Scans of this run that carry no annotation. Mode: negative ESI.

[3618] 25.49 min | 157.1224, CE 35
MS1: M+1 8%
{"ms2": [[157.122, 999], [141.175, 24], [113.059, 124], [90.970, 41]]}

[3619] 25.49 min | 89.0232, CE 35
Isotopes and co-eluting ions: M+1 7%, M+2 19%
{"ms2": [[75.961, 194], [74.989, 999], [67.069, 130], [59.013, 340]]}

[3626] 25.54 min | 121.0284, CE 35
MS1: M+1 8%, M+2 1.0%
{"ms2": [[121.028, 999], [94.992, 57], [93.034, 59], [81.981, 29]]}

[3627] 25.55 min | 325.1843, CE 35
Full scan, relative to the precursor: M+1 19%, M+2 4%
{"ms2": [[325.184, 999], [312.850, 16], [309.292, 16], [212.107, 22], [183.011, 45], [94.950, 19]]}

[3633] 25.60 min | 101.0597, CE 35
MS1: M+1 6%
{"ms2": [[66.990, 50], [59.049, 151], [59.013, 999], [57.033, 617]]}

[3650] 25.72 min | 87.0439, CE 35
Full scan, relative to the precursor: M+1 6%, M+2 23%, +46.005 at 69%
{"ms2": [[87.044, 999], [83.208, 44], [75.398, 49]]}

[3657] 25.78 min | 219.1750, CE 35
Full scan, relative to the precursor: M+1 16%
{"ms2": [[219.259, 14], [219.209, 7], [219.175, 999], [219.133, 9], [219.116, 11], [219.077, 7]]}

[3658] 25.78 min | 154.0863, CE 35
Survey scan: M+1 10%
{"ms2": [[154.087, 999], [112.877, 73], [93.803, 70], [91.245, 128], [78.554, 61], [53.585, 53], [52.315, 53]]}

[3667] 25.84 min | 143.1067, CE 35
{"ms2": [[143.106, 999], [99.044, 255], [78.999, 111]]}

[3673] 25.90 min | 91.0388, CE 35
{"ms2": [[74.990, 999], [59.012, 403], [51.018, 114]]}

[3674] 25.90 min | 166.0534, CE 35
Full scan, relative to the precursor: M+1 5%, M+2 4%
{"ms2": [[166.053, 999], [80.964, 28], [79.956, 343], [79.935, 6]]}

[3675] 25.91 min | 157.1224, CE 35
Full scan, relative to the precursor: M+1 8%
{"ms2": [[157.122, 999], [113.060, 118], [90.970, 65]]}

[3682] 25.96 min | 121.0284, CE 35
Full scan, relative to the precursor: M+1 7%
{"ms2": [[121.028, 999], [94.992, 107], [93.033, 74], [77.079, 31], [73.072, 30], [53.062, 26]]}

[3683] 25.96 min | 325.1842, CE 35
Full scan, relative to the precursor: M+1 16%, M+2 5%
{"ms2": [[325.185, 999], [212.107, 41], [183.011, 80], [129.984, 22], [72.980, 17], [65.952, 17], [62.011, 18]]}

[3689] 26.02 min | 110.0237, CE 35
{"ms2": [[91.245, 999], [90.483, 595]]}

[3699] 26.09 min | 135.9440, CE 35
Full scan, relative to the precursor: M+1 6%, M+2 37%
{"ms2": [[135.944, 659], [109.941, 999], [60.003, 21]]}

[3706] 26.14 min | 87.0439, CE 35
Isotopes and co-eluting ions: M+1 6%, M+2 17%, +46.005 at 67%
{"ms2": [[87.527, 38], [87.044, 999]]}

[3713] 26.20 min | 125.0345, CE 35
{"ms2": [[120.999, 947], [103.136, 999], [98.017, 878], [53.906, 821], [50.938, 642]]}

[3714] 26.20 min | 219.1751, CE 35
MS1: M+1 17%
{"ms2": [[219.275, 6], [219.252, 8], [219.175, 999], [219.116, 6], [219.086, 12]]}

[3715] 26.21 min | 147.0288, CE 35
{"ms2": [[147.029, 999], [84.473, 634], [53.484, 639]]}

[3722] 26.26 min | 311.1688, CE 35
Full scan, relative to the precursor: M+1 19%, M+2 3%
{"ms2": [[311.169, 999], [237.125, 29], [221.017, 15], [219.114, 20], [216.009, 17], [183.011, 106], [145.104, 15], [66.899, 13]]}

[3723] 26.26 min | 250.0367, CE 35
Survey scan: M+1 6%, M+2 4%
{"ms2": [[206.046, 18], [166.054, 999], [166.032, 24], [165.997, 23], [116.115, 16], [79.956, 29]]}

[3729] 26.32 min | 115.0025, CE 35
{"ms2": [[115.003, 71], [71.049, 53], [71.013, 999], [68.994, 67], [59.013, 34]]}

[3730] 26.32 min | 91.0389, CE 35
{"ms2": [[79.974, 121], [74.989, 999], [59.012, 306]]}

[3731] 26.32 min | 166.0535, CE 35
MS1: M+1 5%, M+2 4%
{"ms2": [[166.053, 999], [80.964, 29], [79.956, 360], [79.936, 8]]}

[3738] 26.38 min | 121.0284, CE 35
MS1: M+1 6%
{"ms2": [[121.028, 999], [104.996, 37], [104.114, 34], [94.992, 64], [93.033, 51]]}

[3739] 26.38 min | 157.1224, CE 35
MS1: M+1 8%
{"ms2": [[157.123, 999], [113.060, 80], [90.970, 78]]}

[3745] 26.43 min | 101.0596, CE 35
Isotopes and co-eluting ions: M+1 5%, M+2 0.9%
{"ms2": [[91.244, 69], [80.857, 56], [59.450, 44], [59.049, 163], [59.013, 999], [57.033, 640]]}

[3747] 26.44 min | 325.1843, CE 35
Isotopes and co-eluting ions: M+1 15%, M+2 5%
{"ms2": [[325.184, 999], [321.727, 17], [276.933, 23], [212.107, 32], [183.012, 66], [120.007, 18], [90.901, 15], [69.076, 15], [54.085, 14]]}

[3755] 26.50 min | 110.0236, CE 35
{"ms2": [[106.437, 999], [91.313, 805], [76.404, 744], [63.711, 688], [51.994, 616]]}

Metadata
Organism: Mus musculus
Instrument: Thermo Q Exactive Orbitrap
Study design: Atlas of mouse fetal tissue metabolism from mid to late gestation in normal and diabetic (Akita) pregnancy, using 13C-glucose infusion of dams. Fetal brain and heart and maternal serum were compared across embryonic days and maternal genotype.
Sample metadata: treatment: 13C-glucose infusion of dam for 3 hours; genotype: Akita diabetic dam; time: embryonic day 10; health: diabetic pregnancy (hyperglycemic); material: fetal heart
Study: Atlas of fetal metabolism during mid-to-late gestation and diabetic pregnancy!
